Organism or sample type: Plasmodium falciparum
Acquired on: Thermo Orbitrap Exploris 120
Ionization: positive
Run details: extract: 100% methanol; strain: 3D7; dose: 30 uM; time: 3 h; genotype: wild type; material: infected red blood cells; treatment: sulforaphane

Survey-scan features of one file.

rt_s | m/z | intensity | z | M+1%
275 | 213.124 | 3.0e5 | - | -
275 | 83.177 | 2.6e5 | - | -
276 | 194.118 | 2.5e5 | - | -
277 | 705.591 | 5.6e5 | - | -
277 | 183.160 | 2.6e5 | - | -
278 | 816.648 | 1.9e6 | 1 | 64
278 | 224.128 | 7.3e5 | - | -
278 | 166.089 | 4.7e5 | - | -
278 | 102.128 | 2.4e5 | - | -
280 | 803.636 | 1.3e6 | - | -
280 | 83.064 | 6.5e5 | - | -
280 | 647.617 | 5.8e5 | - | -
280 | 834.755 | 4.6e5 | - | -
280 | 417.198 | 4.4e5 | - | -
280 | 884.613 | 4.4e5 | - | -
280 | 87.177 | 4.3e5 | - | -
281 | 90.410 | 1.5e6 | - | -
281 | 1030.805 | 1.3e6 | - | -
281 | 1004.789 | 1.3e6 | 1 | 56
281 | 1029.793 | 3.7e5 | - | -
281 | 190.148 | 2.5e5 | - | -
281 | 114.091 | 2.5e5 | - | -
281 | 279.093 | 2.5e5 | - | -
281 | 72.070 | 2.2e5 | - | -
282 | 185.128 | 6.6e5 | - | -
282 | 759.224 | 4.4e5 | - | -
282 | 698.255 | 4.1e5 | - | -
282 | 761.518 | 3.3e5 | - | -
282 | 613.183 | 2.8e5 | - | -
282 | 625.237 | 2.7e5 | - | -
282 | 725.533 | 2.6e5 | - | -
283 | 945.773 | 2.8e5 | - | -
284 | 856.738 | 2.5e5 | - | -
285 | 774.637 | 7.9e5 | - | -
285 | 789.581 | 3.9e5 | - | -
285 | 971.673 | 2.9e5 | - | -
285 | 114.066 | 2.6e5 | - | -
285 | 912.801 | 2.5e5 | - | -
286 | 883.758 | 2.3e5 | - | -
287 | 650.646 | 1.4e6 | 1 | 64
287 | 794.606 | 2.2e5 | - | -
288 | 761.542 | 8.1e5 | - | -
288 | 858.755 | 4.6e5 | - | -
288 | 775.641 | 3.9e5 | - | -
288 | 832.242 | 3.0e5 | - | -
288 | 759.610 | 2.7e5 | - | -
288 | 763.532 | 2.3e5 | - | -
289 | 940.797 | 3.5e5 | - | -
289 | 782.605 | 3.4e5 | - | -
290 | 908.769 | 2.4e5 | - | -
291 | 754.573 | 3.2e5 | - | -
291 | 106.086 | 2.5e5 | - | -
291 | 699.257 | 2.3e5 | - | -
292 | 916.795 | 3.1e5 | - | -
292 | 720.552 | 2.4e6 | - | -
292 | 81.045 | 2.2e6 | - | -
292 | 748.620 | 8.2e5 | - | -
292 | 760.657 | 3.0e5 | - | -
292 | 184.144 | 2.3e5 | - | -
292 | 679.511 | 2.3e5 | - | -
293 | 1032.819 | 6.3e5 | - | -
293 | 147.113 | 2.3e5 | - | -
294 | 887.790 | 3.8e5 | - | -
294 | 1003.777 | 3.3e5 | - | -
294 | 614.563 | 2.6e5 | - | -
295 | 145.097 | 2.4e5 | - | -
296 | 90.091 | 1.8e6 | - | -
296 | 133.133 | 2.9e5 | - | -
297 | 942.810 | 3.3e5 | - | -
298 | 892.738 | 5.8e5 | - | -
298 | 889.805 | 4.0e5 | - | -
298 | 970.786 | 2.4e5 | - | -
298 | 912.765 | 2.3e5 | 1 | 68
299 | 920.770 | 1.5e6 | - | -
299 | 90.410 | 1.4e6 | - | -
299 | 888.765 | 2.4e5 | - | -
299 | 766.613 | 2.3e5 | - | -
300 | 851.790 | 1.5e6 | 1 | 39
300 | 918.755 | 6.0e5 | - | -
300 | 734.614 | 2.9e5 | - | -
300 | 790.679 | 2.5e5 | - | -
301 | 118.123 | 5.7e5 | - | -
301 | 823.758 | 5.7e5 | - | -
301 | 915.783 | 2.5e5 | - | -
302 | 946.786 | 7.0e5 | - | -
302 | 928.827 | 4.1e5 | - | -
302 | 775.641 | 2.8e5 | - | -
302 | 784.513 | 2.4e5 | - | -
303 | 754.574 | 3.2e5 | - | -
303 | 824.760 | 2.4e5 | - | -
303 | 761.518 | 2.3e5 | - | -
304 | 923.789 | 1.9e6 | - | -
304 | 259.202 | 6.8e5 | - | -
304 | 938.781 | 2.4e5 | - | -
305 | 81.045 | 2.4e6 | - | -
305 | 894.755 | 1.8e6 | - | -
305 | 847.759 | 1.1e6 | - | -
305 | 950.817 | 1.1e6 | - | -
305 | 820.738 | 6.9e5 | - | -
305 | 761.648 | 4.5e5 | - | -
305 | 906.841 | 3.0e5 | - | -
305 | 911.789 | 2.9e5 | - | -
306 | 860.770 | 6.7e5 | - | -
306 | 919.758 | 5.0e5 | - | -
306 | 836.771 | 4.1e5 | - | -
306 | 891.821 | 3.9e5 | - | -
306 | 132.102 | 2.6e5 | - | -
308 | 913.804 | 2.4e5 | - | -
309 | 893.743 | 3.8e5 | - | -
310 | 818.724 | 2.8e5 | - | -
310 | 904.590 | 2.7e5 | - | -
311 | 79.838 | 7.6e5 | - | -
311 | 835.758 | 2.8e5 | - | -
311 | 761.552 | 2.7e5 | - | -
311 | 97.199 | 2.3e5 | - | -
312 | 87.401 | 1.3e6 | - | -
312 | 90.522 | 8.1e5 | - | -
312 | 777.621 | 7.7e5 | - | -
312 | 845.741 | 6.1e5 | - | -
312 | 861.773 | 4.0e5 | - | -
313 | 822.755 | 1.1e6 | - | -
313 | 862.787 | 9.2e5 | - | -
313 | 869.742 | 7.2e5 | - | -
313 | 890.817 | 4.5e5 | - | -
313 | 882.754 | 3.8e5 | - | -
313 | 187.126 | 2.9e5 | - | -
313 | 866.585 | 2.3e5 | - | -
314 | 972.801 | 4.2e5 | 1 | 64
314 | 179.035 | 2.3e5 | - | -
314 | 880.591 | 7.5e5 | - | -
314 | 905.835 | 7.4e5 | - | -
314 | 914.780 | 4.1e5 | - | -
314 | 99.866 | 2.3e5 | - | -
316 | 925.805 | 2.3e6 | - | -
316 | 886.786 | 6.5e5 | - | -
316 | 944.771 | 4.0e5 | - | -
317 | 903.821 | 2.2e6 | 1 | 70
317 | 840.704 | 5.5e5 | - | -
317 | 821.742 | 4.6e5 | - | -
317 | 761.634 | 4.3e5 | - | -
317 | 864.800 | 3.5e5 | 1 | 59
318 | 868.738 | 8.2e5 | - | -
318 | 884.770 | 5.7e5 | - | -
318 | 952.830 | 5.0e5 | - | -
318 | 538.163 | 3.9e5 | - | -
318 | 859.757 | 2.9e5 | - | -
318 | 837.774 | 2.7e5 | - | -
318 | 97.423 | 2.5e5 | - | -
319 | 850.786 | 2.3e6 | - | -
319 | 846.755 | 1.8e6 | - | -
319 | 895.757 | 1.1e6 | - | -
319 | 910.786 | 5.0e5 | - | -
320 | 274.274 | 2.3e5 | - | -
321 | 844.738 | 1.3e6 | - | -
321 | 929.834 | 2.3e5 | - | -
322 | 878.809 | 1.6e6 | - | -
322 | 926.816 | 1.4e6 | 1 | 75
322 | 921.774 | 1.0e6 | - | -
322 | 953.835 | 3.2e5 | - | -
322 | 279.093 | 2.6e5 | - | -
322 | 184.144 | 2.5e5 | - | -
323 | 888.801 | 6.6e5 | - | -
323 | 863.790 | 5.0e5 | - | -
323 | 84.845 | 3.6e5 | - | -
324 | 947.790 | 5.4e5 | - | -
324 | 179.035 | 3.8e5 | - | -
324 | 145.134 | 2.3e5 | - | -
325 | 452.322 | 5.0e5 | - | -
325 | 114.066 | 3.0e5 | - | -
326 | 948.801 | 9.7e5 | 1 | 60
326 | 951.821 | 7.6e5 | - | -
326 | 84.286 | 7.1e5 | - | -
326 | 879.816 | 5.7e5 | - | -
326 | 699.257 | 2.5e5 | - | -
326 | 147.113 | 2.5e5 | - | -
327 | 228.196 | 4.2e5 | - | -
327 | 192.138 | 2.7e5 | - | -
328 | 912.801 | 3.5e5 | - | -
328 | 881.595 | 3.4e5 | - | -
328 | 784.513 | 3.0e5 | - | -
329 | 276.196 | 1.5e6 | 1 | 20
329 | 84.846 | 3.3e5 | - | -
330 | 838.560 | 9.2e5 | - | -
330 | 855.579 | 3.5e5 | - | -
331 | 90.091 | 1.4e6 | - | -
331 | 383.218 | 9.8e5 | - | -
331 | 79.029 | 2.9e5 | - | -
332 | 144.982 | 2.1e6 | - | -
332 | 146.980 | 9.3e5 | - | -
332 | 235.913 | 5.4e5 | - | -
332 | 885.774 | 3.8e5 | - | -
332 | 179.035 | 3.6e5 | - | -
332 | 314.220 | 2.3e5 | - | -
332 | 71.990 | 2.3e5 | - | -
333 | 812.544 | 2.3e6 | - | -
334 | 941.801 | 2.3e5 | - | -
335 | 498.341 | 3.2e5 | - | -
335 | 179.035 | 3.3e5 | - | -
336 | 119.052 | 3.3e5 | - | -
338 | 98.060 | 3.1e5 | - | -
